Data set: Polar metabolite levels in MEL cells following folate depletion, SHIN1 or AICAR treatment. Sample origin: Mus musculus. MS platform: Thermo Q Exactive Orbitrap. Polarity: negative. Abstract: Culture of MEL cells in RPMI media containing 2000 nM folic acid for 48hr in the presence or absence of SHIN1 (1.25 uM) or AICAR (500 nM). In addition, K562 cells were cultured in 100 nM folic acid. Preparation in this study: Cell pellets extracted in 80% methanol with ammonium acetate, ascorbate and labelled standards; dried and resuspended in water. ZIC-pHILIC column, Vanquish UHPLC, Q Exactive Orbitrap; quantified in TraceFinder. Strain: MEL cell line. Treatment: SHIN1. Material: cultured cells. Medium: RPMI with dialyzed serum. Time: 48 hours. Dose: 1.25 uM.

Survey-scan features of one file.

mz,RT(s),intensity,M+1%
635.720,1093,1.3e5,-
920.570,1093,1.3e5,-
654.710,1093,1.2e5,-
282.902,1093,1.1e5,-
737.663,1093,8.8e4,-
718.686,1093,6.4e4,-
187.934,1093,6.0e4,-
570.728,1095,9.6e5,8
440.802,1095,7.3e5,33
304.869,1095,5.8e5,-
610.722,1095,4.6e5,-
532.771,1095,3.6e5,-
798.633,1095,3.1e5,-
300.872,1095,2.8e5,-
501.771,1095,2.3e5,-
716.686,1095,2.1e5,-
158.950,1095,1.8e5,-
612.720,1095,1.4e5,-
407.816,1095,1.4e5,-
509.758,1095,1.4e5,-
800.632,1095,1.3e5,-
502.771,1095,1.3e5,-
623.711,1095,1.2e5,-
816.606,1095,1.2e5,-
684.681,1095,1.1e5,-
732.660,1095,1.0e5,-
624.711,1095,1.0e5,-
643.707,1095,9.9e4,-
388.820,1095,9.3e4,-
534.769,1095,8.8e4,-
306.867,1095,8.6e4,-
748.636,1095,8.0e4,-
685.680,1095,8.0e4,-
441.304,1095,7.8e4,-
395.808,1095,7.7e4,-
734.658,1095,7.2e4,-
388.852,1095,7.1e4,-
220.944,1095,6.9e4,-
504.755,1096,9.2e5,-
548.745,1096,3.7e5,-
692.669,1096,3.5e5,-
506.753,1096,3.1e5,-
626.696,1096,2.3e5,-
426.808,1096,2.3e5,-
456.776,1096,2.1e5,-
588.700,1096,1.7e5,-
814.607,1096,1.7e5,-
457.775,1096,1.5e5,-
670.685,1096,1.5e5,-
694.667,1096,1.3e5,-
936.545,1096,1.3e5,-
116.955,1096,1.2e5,-
517.745,1096,1.1e5,-
550.743,1096,9.8e4,-
631.697,1096,9.4e4,-
832.579,1096,9.0e4,-
204.921,1096,8.9e4,-
316.846,1096,8.2e4,-
651.694,1096,8.1e4,-
364.848,1096,6.8e4,-
468.760,1096,6.4e4,-
586.702,1098,5.2e5,-
522.728,1098,1.8e5,-
708.643,1098,1.7e5,-
360.836,1098,1.4e5,-
628.694,1098,1.2e5,-
262.903,1098,1.1e5,-
710.640,1098,1.0e5,-
525.731,1098,9.7e4,-
952.521,1098,9.1e4,-
647.672,1098,9.0e4,-
244.931,1098,8.3e4,-
632.697,1098,7.9e4,-
808.599,1098,6.4e4,-
140.965,1098,6.3e4,-
520.729,1099,5.5e5,-
194.908,1099,5.1e5,-
602.676,1099,4.3e5,8
564.720,1099,3.5e5,-
442.781,1099,3.1e5,-
404.826,1099,1.9e5,-
686.661,1099,1.4e5,-
642.669,1099,1.4e5,-
116.963,1099,1.2e5,-
830.580,1099,1.1e5,-
216.931,1099,1.1e5,-
566.719,1099,1.1e5,-
846.556,1099,1.1e5,-
298.876,1099,1.1e5,-
346.821,1099,7.6e4,-
484.733,1099,7.5e4,-
848.555,1099,7.4e4,-
196.906,1099,7.3e4,-
742.587,1099,6.2e4,-
420.799,1100,3.2e5,-
260.905,1100,3.0e5,-
238.897,1100,2.2e5,-
99.009,1100,1.9e5,-
724.615,1100,1.6e5,39
282.887,1100,1.4e5,-
538.701,1100,1.3e5,-
376.810,1100,1.2e5,-
472.750,1100,1.0e5,34
422.797,1100,1.0e5,-
224.883,1100,9.0e4,-
444.779,1100,8.8e4,-
280.849,1100,8.8e4,-
658.643,1100,8.7e4,-
362.795,1100,8.5e4,-
824.571,1100,7.5e4,-
98.948,1100,7.2e4,-
644.668,1100,7.1e4,-
664.676,1100,6.5e4,-
150.947,1100,6.1e4,-
864.528,1100,6.0e4,-
496.711,1102,6.3e5,6
74.968,1102,3.7e5,-
172.926,1102,3.5e5,-
536.703,1102,2.6e5,-
580.694,1102,2.5e5,-
618.651,1102,2.4e5,-
97.984,1102,1.7e5,-
582.692,1102,1.4e5,-
460.753,1102,1.3e5,-
620.649,1102,1.1e5,-
702.634,1102,1.0e5,-
862.529,1102,8.4e4,-
718.608,1102,7.6e4,-
542.736,1102,6.2e4,-
216.915,1103,7.8e5,-
294.825,1103,5.1e5,-
458.755,1103,3.2e5,-
141.973,1103,1.5e5,-
177.931,1103,1.3e5,-
680.653,1103,7.9e4,-
598.666,1103,7.3e4,-
740.590,1103,7.2e4,-
558.712,1103,7.2e4,-
756.565,1103,6.8e4,-
430.739,1105,2.8e5,-
596.667,1105,1.6e5,-
240.857,1105,1.5e5,-
438.771,1105,1.4e5,-
432.737,1105,1.3e5,-
552.676,1105,1.0e5,-
520.754,1105,7.6e4,-
398.817,1105,7.5e4,-
300.859,1105,7.4e4,-
392.784,1105,6.9e4,-
636.623,1105,6.6e4,-
174.924,1105,6.4e4,-
374.773,1106,8.8e5,-
436.773,1106,3.9e5,-
376.771,1106,3.2e5,-
298.861,1106,3.0e5,-
254.871,1106,2.2e5,-
474.729,1106,1.7e5,-
634.625,1106,1.1e5,-
476.728,1106,7.1e4,-
512.685,1108,2.0e5,-
116.955,1108,1.1e5,-
514.683,1108,8.4e4,-
314.850,1108,7.6e4,-
536.728,1108,7.2e4,-
94.993,1109,3.6e5,-
218.914,1109,1.1e5,-
117.954,1109,9.3e4,-
172.917,1111,8.9e4,-
232.905,1111,7.3e4,-
156.939,1112,9.6e4,-
96.977,1117,1.0e5,-
94.993,1118,4.5e5,-
173.009,1118,3.2e5,8
224.165,1120,6.6e4,-
94.993,1123,4.7e5,-
244.905,1126,3.8e5,-
116.928,1126,1.2e5,-
448.789,1127,9.6e4,-
366.844,1132,1.3e5,-
120.972,1133,1.7e5,-
432.815,1133,1.1e5,-
350.870,1135,1.1e5,-
310.877,1136,1.7e5,-
416.841,1136,9.1e4,-
75.009,1141,1.5e5,-
116.959,1147,4.0e5,-
120.972,1147,2.0e5,-
334.896,1147,6.2e4,-
94.993,1148,5.8e5,-
146.966,1148,3.3e5,-
105.019,1150,2.8e5,-
116.959,1153,2.8e5,-
94.993,1156,5.8e5,-
96.977,1157,7.7e4,-
105.019,1163,2.5e5,-
120.972,1163,2.0e5,-
95.980,1163,1.4e5,-
96.977,1163,9.3e4,-
116.959,1165,2.1e5,-
105.019,1171,2.6e5,-
